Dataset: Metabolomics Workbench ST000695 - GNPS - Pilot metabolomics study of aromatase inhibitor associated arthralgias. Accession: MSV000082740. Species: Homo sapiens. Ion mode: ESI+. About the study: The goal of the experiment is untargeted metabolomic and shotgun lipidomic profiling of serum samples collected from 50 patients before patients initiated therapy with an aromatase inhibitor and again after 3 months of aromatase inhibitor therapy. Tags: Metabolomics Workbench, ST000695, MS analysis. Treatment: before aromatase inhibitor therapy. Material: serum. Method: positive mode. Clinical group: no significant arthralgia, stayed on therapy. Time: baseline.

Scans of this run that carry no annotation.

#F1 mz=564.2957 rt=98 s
119.0848  34, 133.0652  6, 279.1220  18, 413.1764  5, 413.2058  8, 435.1534  4, 547.2747  100, 564.3032  26

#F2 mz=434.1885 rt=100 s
119.0844  6, 120.0864  10, 134.0336  100, 195.0302  8, 282.1428  3, 375.1654  48, 393.1416  11, 416.2416  12, 417.2091  22, 417.2259  49

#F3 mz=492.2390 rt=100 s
59.0635  21, 89.0619  4, 185.0824  5, 195.0387  4, 251.0502  13, 307.1125  22, 363.1737  43, 384.2343  5, 391.6557  4, 419.2368  57, 475.2968  100, 492.2433  71

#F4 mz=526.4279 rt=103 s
89.0611  28, 104.1071  5, 119.0788  6, 133.0850  14, 184.0730  4, 327.1987  100, 465.2444  18, 466.1276  18, 509.3926  68, 518.3084  25, 526.4213  92

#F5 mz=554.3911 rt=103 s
184.0730  11, 478.3298  5, 496.3391  100, 554.3916  10

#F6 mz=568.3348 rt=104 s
104.1055  7, 146.9785  2, 184.0687  2, 228.9002  5, 371.2312  3, 374.2790  4, 465.2357  5, 508.3264  4, 509.2612  47, 509.2901  3, 568.3311  100

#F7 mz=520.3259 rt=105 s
105.0711  8, 119.0843  12, 133.0671  3, 184.0732  12, 249.1119  6, 315.2782  3, 369.1669  3, 383.1626  4, 383.1862  4, 460.2469  6, 461.2512  23, 503.2383  63, 503.3335  3, 520.3308  100

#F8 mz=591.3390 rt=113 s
59.0638  16, 279.1025  9, 435.1704  3, 494.4268  4, 511.4400  6, 533.3354  17, 533.3659  8, 546.2671  14, 573.4427  4, 591.3373  100

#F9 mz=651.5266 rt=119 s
59.0621  13, 195.0380  9, 198.0831  1, 237.0787  3, 372.2396  3, 373.2397  10, 457.2937  5, 457.3242  2, 531.1161  3, 591.2942  2, 615.1727  1, 633.4312  7, 634.2026  2, 651.5325  100

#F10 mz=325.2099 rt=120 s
81.0724  1, 116.0762  3, 169.1081  2, 180.1790  9, 184.0739  7, 208.1772  3, 308.2599  9, 325.2135  100

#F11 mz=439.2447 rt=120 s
319.1933  100, 337.2082  15, 379.2173  12, 439.2467  8

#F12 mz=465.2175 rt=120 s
119.0847  13, 131.0825  25, 165.0459  7, 197.0811  14, 209.1319  8, 220.1233  37, 223.1501  8, 224.1759  14, 225.0686  19, 235.1473  100, 237.1726  13, 313.1375  22, 331.1442  79, 433.1554  22

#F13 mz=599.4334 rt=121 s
179.0991  7, 217.0198  3, 219.1761  5, 319.1959  100, 337.2047  38, 372.2328  6, 479.1771  7, 526.2915  13

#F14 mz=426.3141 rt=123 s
85.0299  11, 85.1017  5, 101.0611  12, 151.0749  11, 163.0742  5, 165.0946  5, 191.1062  7, 233.1464  5, 251.1677  5, 275.1979  5, 293.2121  7, 373.3080  8, 409.2830  22, 409.3312  100

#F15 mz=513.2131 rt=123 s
104.1054  9, 184.0744  15, 185.0738  9, 186.0776  4, 195.0388  6, 232.9797  4, 319.1895  3, 432.3916  5, 453.2975  3, 457.1510  100, 495.3491  14, 496.4034  4, 513.2060  18

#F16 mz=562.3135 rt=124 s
119.0880  10, 195.0338  16, 217.0135  7, 397.1746  38, 517.2527  44, 545.2466  21, 545.2778  5, 562.3207  100

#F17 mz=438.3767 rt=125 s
89.0576  16, 116.9704  13, 133.0867  20, 149.0271  16, 195.0332  26, 239.1504  72, 266.2858  63, 284.2977  62, 319.1972  63, 364.2476  28, 378.2384  12, 403.3287  12, 420.2799  13, 421.3547  100

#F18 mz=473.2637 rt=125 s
59.0628  20, 195.0383  6, 279.0988  5, 399.0630  11, 433.1070  4, 473.2619  100

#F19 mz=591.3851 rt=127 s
59.0627  3, 279.0910  1, 443.1775  1, 473.2668  2, 506.0175  1, 529.3093  1, 532.3544  1, 533.3218  1, 533.3488  7, 538.4350  1, 556.4463  3, 574.4031  1, 574.4641  1, 591.3849  100

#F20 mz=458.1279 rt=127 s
198.9384  5, 301.0287  16, 360.9451  3, 371.0565  29, 401.0751  100, 401.1044  5, 417.1071  38, 427.7506  4, 435.1168  34, 435.1418  8, 445.1167  24

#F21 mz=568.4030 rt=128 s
104.1090  3, 184.0733  16, 374.3101  4, 492.3391  4, 510.3561  100, 527.2468  4, 568.3972  5

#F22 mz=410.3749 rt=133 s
59.0645  24, 71.0866  5, 87.0460  8, 115.0801  12, 145.1005  3, 149.0228  100, 261.1524  28, 393.2227  25, 410.3751  40

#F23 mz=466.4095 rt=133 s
133.0874  2, 177.1082  1, 223.1397  1, 239.1459  11, 403.3443  2, 403.3614  13, 413.3482  9, 421.3513  10, 431.3355  2, 431.3560  6, 449.3498  2, 449.3708  7, 464.8923  2, 466.4095  100

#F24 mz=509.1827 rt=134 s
104.1116  9, 117.0082  4, 149.0288  4, 322.0323  8, 323.0385  4, 324.0349  10, 378.0972  8, 379.0996  11, 380.1016  42, 435.1500  14, 436.1625  28, 453.1255  18, 492.2285  62, 509.1872  100

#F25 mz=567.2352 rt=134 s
59.0562  6, 59.0646  20, 532.4430  11, 567.2327  100

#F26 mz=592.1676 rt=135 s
59.0625  3, 479.0463  24, 495.0774  100, 513.0802  13, 536.0939  9, 536.1154  8, 551.1351  22, 557.4703  3, 569.1555  12, 592.1619  70

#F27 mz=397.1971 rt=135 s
119.0866  100, 135.0896  9, 149.0222  23, 150.0262  22, 207.1004  14, 216.9487  36, 263.1271  13, 277.0400  13, 296.1939  19, 315.1707  21, 335.3010  26, 352.3134  11, 380.2192  8, 380.3409  12

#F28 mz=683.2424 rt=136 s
116.9678  8, 195.0354  100, 342.9158  3, 427.0079  11, 623.2195  4, 681.0529  3, 683.2451  94

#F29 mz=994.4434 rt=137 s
377.0898  11, 433.1506  28, 433.1714  5, 489.2197  100, 506.2346  24, 977.4387  22, 994.4401  26

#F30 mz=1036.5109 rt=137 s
119.0870  4, 397.1985  8, 411.1802  4, 531.2710  100, 548.2986  36, 1036.5134  27

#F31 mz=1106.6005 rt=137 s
531.2723  34, 576.3305  100, 1106.5848  3

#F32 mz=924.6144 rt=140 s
195.1116  14, 195.1244  27, 218.0185  10, 377.3210  69, 394.3545  100, 411.0475  74, 412.0499  10, 546.3576  12, 668.2867  48, 847.6165  24, 864.5067  26, 864.5897  22, 864.6374  11, 883.5997  15

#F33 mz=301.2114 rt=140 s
132.9332  11, 180.9737  13, 188.9989  7, 198.9882  6, 223.1453  1, 237.1690  3, 258.9985  4, 265.2685  1, 284.2827  13, 301.2118  100

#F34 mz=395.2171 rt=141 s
156.9764  12, 158.9956  11, 170.9904  14, 173.0112  14, 185.0084  15, 195.1221  37, 196.1263  28, 199.0273  12, 313.1687  100, 331.1787  13, 354.1797  14, 354.1961  36, 378.3311  37, 395.2159  22

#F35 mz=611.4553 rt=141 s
279.2318  9, 280.2373  5, 295.1945  100, 313.2036  30, 355.2156  6, 355.2382  7, 417.1796  5, 540.4350  5, 551.4344  82, 558.4559  7, 569.4380  13, 576.4665  27, 594.4836  24, 611.4525  23

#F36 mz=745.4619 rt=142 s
232.9873  11, 489.1886  4, 489.2220  100, 507.2213  9, 507.2499  7, 687.3493  11, 709.3816  6, 745.4674  41

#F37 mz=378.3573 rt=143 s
98.9733  2, 129.0136  4, 133.0805  4, 151.0946  11, 256.9639  3, 279.0899  20, 361.1820  6, 378.3567  100

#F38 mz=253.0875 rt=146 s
59.0627  61, 114.9540  5, 116.9677  69, 134.9795  6, 195.0361  100, 253.0860  10

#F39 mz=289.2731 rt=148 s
59.0622  90, 98.9734  23, 107.0683  24, 107.0807  12, 115.0722  50, 134.1267  27, 146.9195  43, 161.0955  45, 162.1838  60, 191.1785  33, 244.1923  32, 254.1817  56, 254.2249  38, 289.2700  100

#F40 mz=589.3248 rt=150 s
59.0632  14, 119.0820  1, 195.0323  1, 530.1913  1, 531.2769  1, 546.3500  1, 548.1335  1, 554.4737  1, 572.4127  1, 576.8989  1, 589.3267  100

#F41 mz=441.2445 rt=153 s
321.2106  100, 339.2220  17, 381.2297  15

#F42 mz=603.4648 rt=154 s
321.2117  100, 339.2228  20, 603.4658  70

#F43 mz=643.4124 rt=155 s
361.1604  9, 361.1792  3, 585.2744  7, 643.4083  100

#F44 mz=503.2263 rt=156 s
147.0216  18, 165.0322  4, 175.0090  6, 195.0312  8, 241.0627  4, 321.0304  47, 321.1962  9, 323.2191  3, 338.9678  6, 377.0920  100, 406.3715  3, 433.1553  23, 440.3121  9, 442.9919  4

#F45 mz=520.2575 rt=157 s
147.0200  10, 321.0286  31, 377.0919  97, 433.1512  35, 447.1673  3, 503.2332  100, 520.2617  24

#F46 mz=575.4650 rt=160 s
232.9793  7, 232.9949  7, 250.9916  7, 321.2157  4, 381.2653  5, 389.3435  6, 461.3510  6, 461.3712  12, 515.2355  100, 515.3647  6, 516.2397  6, 521.4306  6, 543.4021  6, 557.4448  31

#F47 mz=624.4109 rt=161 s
59.0620  72, 184.0692  4, 504.2325  20, 520.1738  7, 562.3242  100, 607.4705  22

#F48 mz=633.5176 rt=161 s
59.0625  18, 100.1131  4, 119.0819  2, 195.0260  3, 353.1996  2, 355.2130  7, 373.2200  7, 534.3516  7, 615.4413  1, 633.5224  100

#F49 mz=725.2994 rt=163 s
88.0736  14, 116.9671  6, 195.0353  100, 337.0193  8, 525.1700  9, 581.2254  18, 637.3078  73, 638.3090  5, 656.7827  14, 686.2992  14, 686.7828  8, 694.8070  31, 695.3018  30, 725.2975  47

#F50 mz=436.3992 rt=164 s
89.0646  1, 133.0861  2, 149.0236  5, 195.1043  4, 195.1207  13, 275.1617  7, 391.3152  8, 391.3403  15, 419.3095  8, 419.3471  8, 436.4036  100

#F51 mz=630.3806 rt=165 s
100.1151  13, 119.0851  13, 133.0642  3, 207.0364  3, 263.1288  10, 346.1800  3, 355.0676  10, 373.0760  3, 397.2075  11, 411.1750  2, 531.2729  57, 613.3809  3, 613.4089  3, 630.3784  100

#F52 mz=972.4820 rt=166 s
581.2405  15, 637.3044  100, 654.3284  22, 972.4795  17

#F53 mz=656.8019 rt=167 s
525.1769  3, 526.1857  4, 527.1869  8, 581.2464  10, 582.2479  9, 583.2461  39, 637.3052  25, 638.3043  4, 639.3119  100, 640.3190  7, 654.3292  3

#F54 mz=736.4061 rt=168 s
83.0859  1, 100.1130  11, 736.4128  100

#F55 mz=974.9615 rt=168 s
581.2504  42, 589.3192  3, 637.2755  7, 637.3046  100, 638.3038  22, 640.3146  15, 659.2610  19, 659.2902  80, 659.3235  6, 974.9493  38

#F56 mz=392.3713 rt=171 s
133.0940  2, 149.0227  23, 150.0283  11, 151.0979  14, 167.0309  2, 271.9383  7, 289.9567  3, 329.2753  2, 333.2727  4, 347.3099  4, 357.2965  8, 375.2357  3, 375.3047  4, 392.3737  100

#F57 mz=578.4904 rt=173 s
119.0854  27, 120.0890  14, 133.0648  5, 263.1303  3, 264.1331  5, 265.1364  4, 308.1163  3, 397.2033  4, 398.1985  5, 399.2111  9, 413.1873  5, 532.2728  19, 533.2787  100, 578.4857  6

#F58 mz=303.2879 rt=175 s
59.0633  71, 107.0709  56, 123.0824  17, 138.9659  54, 180.9708  21, 180.9857  15, 182.9586  16, 199.0272  100, 203.1365  22, 258.2477  25, 268.1507  25, 285.1976  32, 286.2044  58, 303.2840  33

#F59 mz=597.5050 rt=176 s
263.2377  9, 281.2490  56, 299.2606  16, 317.2744  40, 455.1362  45, 526.4657  14, 537.2869  52, 544.4748  43, 561.4937  29, 562.4911  100, 579.4382  24, 579.5035  53, 580.4987  10, 597.5024  25

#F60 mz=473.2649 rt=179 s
59.0625  19, 116.9710  5, 195.0373  20, 201.0457  1, 232.9784  2, 237.0753  1, 279.0911  17, 412.9641  4, 473.2638  100

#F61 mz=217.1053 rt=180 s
83.0477  5, 83.0600  5, 98.9764  22, 101.0643  4, 111.0456  22, 115.9654  8, 133.9733  7, 155.0684  32, 157.9730  17, 173.0778  47, 175.9828  26, 175.9961  4, 199.0968  5, 217.1073  100

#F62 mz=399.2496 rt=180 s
59.0598  8, 145.0987  8, 173.0957  6, 199.0726  36, 214.9561  5, 232.9784  7, 299.1549  26, 338.9701  68, 381.3017  18, 381.3164  9, 399.2468  100

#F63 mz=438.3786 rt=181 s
59.0631  6, 89.0590  14, 133.0856  22, 149.0235  6, 169.0201  6, 177.1093  9, 227.2079  5, 239.1493  100, 421.3420  36, 421.3628  25

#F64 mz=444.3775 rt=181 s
59.0616  83, 97.1000  11, 135.1212  4, 347.3058  7, 399.2469  32, 408.4007  7, 409.2811  15, 427.2113  22, 427.3075  22, 444.3735  100

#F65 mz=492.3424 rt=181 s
86.0984  1, 124.9983  2, 163.0149  2, 251.0462  5, 251.0637  2, 307.0960  2, 307.1136  5, 363.1700  12, 419.2268  7, 433.2622  1, 433.2813  1, 475.2940  20, 490.7553  1, 492.3419  100

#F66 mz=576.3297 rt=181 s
119.0852  39, 133.0667  12, 263.1283  17, 307.1165  6, 397.2086  11, 411.1708  5, 411.1898  4, 434.1562  7, 531.2702  100, 576.3327  55

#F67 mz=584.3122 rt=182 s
107.0465  6, 133.0628  4, 159.0821  21, 175.0127  9, 175.1312  3, 231.0775  17, 253.1275  6, 371.2230  13, 372.0569  3, 390.0609  5, 483.1915  29, 539.2554  100, 567.4543  12, 584.3143  86

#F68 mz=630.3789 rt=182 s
100.1108  24, 119.0882  14, 133.0627  17, 397.2013  41, 411.1906  7, 467.3409  11, 531.2702  100, 630.3784  80

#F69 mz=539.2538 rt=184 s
107.0478  5, 131.0892  2, 159.0793  27, 175.0134  9, 184.0727  7, 231.0690  4, 253.1197  6, 374.9882  3, 392.9898  3, 483.1823  16, 483.2149  3, 522.3792  2, 522.4349  2, 539.2537  100

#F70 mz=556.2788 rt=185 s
159.0805  14, 223.0624  17, 225.0622  16, 268.9972  15, 281.0520  14, 283.0501  21, 355.0699  25, 356.0679  21, 357.0696  67, 371.1022  29, 372.1023  22, 373.0998  100, 539.2555  76, 556.2705  15

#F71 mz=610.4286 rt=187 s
151.0751  29, 267.0042  3, 355.0808  4, 417.3723  67, 434.3777  5, 441.3702  4, 482.3779  14, 547.4688  4, 557.3804  14, 557.4008  4, 575.4523  6, 593.4017  6, 593.4525  4, 610.4290  100

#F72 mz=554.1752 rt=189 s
207.0305  9, 223.0652  26, 266.9966  22, 281.0513  23, 297.0789  5, 299.0573  5, 341.0157  5, 355.0701  77, 371.1040  100, 420.1825  5, 445.1146  5, 537.1511  7, 537.4235  4, 554.1777  19

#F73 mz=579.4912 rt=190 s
59.0681  5, 119.0847  7, 133.0647  5, 195.0309  9, 324.3264  8, 385.2223  4, 401.3471  7, 534.2900  14, 543.4637  8, 561.4821  40, 561.4991  34, 562.2906  5, 570.9177  5, 579.4927  100

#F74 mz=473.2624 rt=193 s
59.0628  22, 116.9663  3, 195.0370  19, 237.0785  4, 279.0934  17, 390.9721  3, 412.9387  3, 412.9501  3, 413.0410  2, 415.1736  3, 415.2060  2, 437.1698  2, 438.3494  2, 473.2643  100

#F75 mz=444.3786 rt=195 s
59.0633  18, 310.2152  13, 315.1769  7, 323.2253  37, 324.2302  100, 341.2333  6, 342.2423  22, 343.1911  10, 383.2515  6, 384.2153  6, 384.2500  22, 403.2516  8, 427.3109  12, 444.3785  34

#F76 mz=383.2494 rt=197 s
323.2247  100, 341.2338  26, 383.2544  46

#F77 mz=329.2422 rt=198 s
58.0770  3, 59.0674  2, 133.0963  4, 310.9815  6, 312.2197  6, 329.2444  100

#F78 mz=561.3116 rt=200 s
195.0351  12, 217.0155  100, 367.2803  21, 460.1625  5, 561.3173  35

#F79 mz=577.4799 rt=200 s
195.0366  7, 232.9807  21, 250.9886  5, 292.9995  5, 449.3609  4, 517.2531  100, 535.2566  10, 536.2310  6, 536.2560  6, 559.4706  11, 559.4887  12, 577.4791  18

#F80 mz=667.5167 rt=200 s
88.0758  6, 219.1822  15, 309.2102  22, 323.2289  41, 327.2174  8, 341.2347  27, 383.2534  7, 607.4608  6, 607.4879  25, 607.5062  7, 625.5193  9, 626.0960  64, 627.0966  11, 667.5164  100

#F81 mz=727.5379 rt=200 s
309.2031  8, 309.2170  5, 323.2274  19, 327.2189  3, 341.2390  12, 383.2484  9, 443.2680  18, 607.4958  23, 625.5168  4, 667.5247  100, 685.5141  4, 686.4935  6, 727.5474  16

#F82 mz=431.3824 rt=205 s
116.9733  12, 134.9776  7, 161.0369  5, 173.1366  4, 191.1413  5, 195.0339  95, 209.1515  4, 227.1613  5, 227.1964  4, 228.1957  17, 237.0834  100, 244.1806  6, 244.1914  8, 375.1343  6

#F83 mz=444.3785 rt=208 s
59.0625  54, 250.1786  5, 299.1621  6, 310.2124  8, 315.1847  11, 323.2193  6, 324.2328  17, 342.2398  6, 347.3159  6, 384.2523  7, 399.2568  18, 427.2922  4, 427.3080  13, 444.3799  100

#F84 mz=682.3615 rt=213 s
119.0845  14, 353.1847  14, 397.2133  3, 429.1865  9, 531.2783  22, 569.9982  7, 581.2773  18, 604.0281  15, 620.1138  15, 637.3373  100, 665.2964  8, 665.3237  12, 665.3421  19

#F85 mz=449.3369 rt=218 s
59.0627  83, 153.1254  5, 194.9631  6, 195.0371  10, 232.9797  4, 238.9567  6, 243.0083  6, 279.2302  17, 286.8649  4, 297.2589  6, 326.9852  4, 421.9307  10, 431.2541  6, 449.3393  100

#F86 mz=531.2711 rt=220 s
119.0857  42, 133.0646  10, 195.0420  3, 199.1115  3, 235.1480  3, 263.1253  3, 307.1163  4, 369.1460  3, 397.1855  2, 397.2074  8, 410.9377  4, 411.1837  6, 470.8442  4, 531.2750  100

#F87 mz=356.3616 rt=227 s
59.0625  100, 161.0973  4, 249.1814  6, 253.1423  11, 298.3093  7, 339.3422  14, 356.3629  36

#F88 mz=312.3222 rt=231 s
98.9835  2, 118.0869  41, 139.1118  2, 161.0941  2, 183.0992  3, 221.1150  4, 237.1515  2, 239.1317  2, 256.2625  16, 267.1733  1, 277.1599  2, 295.1502  2, 295.1908  9, 312.3265  100

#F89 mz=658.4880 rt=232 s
101.0625  1, 133.0641  3, 177.0908  23, 459.2612  5, 459.2824  4, 561.3901  2, 598.1495  1, 598.4199  5, 598.4468  2, 600.4194  1, 641.4976  1, 656.2177  2, 656.3896  4, 658.4919  100

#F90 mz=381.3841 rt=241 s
172.9427  62, 195.0349  32, 200.9685  16, 216.9396  12, 239.0016  29, 240.9869  19, 260.9604  73, 278.9740  14, 321.0028  45, 321.2091  22, 328.2328  30, 336.3275  29, 364.3196  36, 381.3832  100

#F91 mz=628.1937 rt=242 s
207.0325  7, 223.0627  22, 266.9989  15, 281.0515  21, 285.0102  3, 297.0814  8, 299.0598  4, 341.0167  17, 355.0687  91, 371.1003  100, 429.0872  14, 445.1201  29, 593.1587  6, 628.1953  59
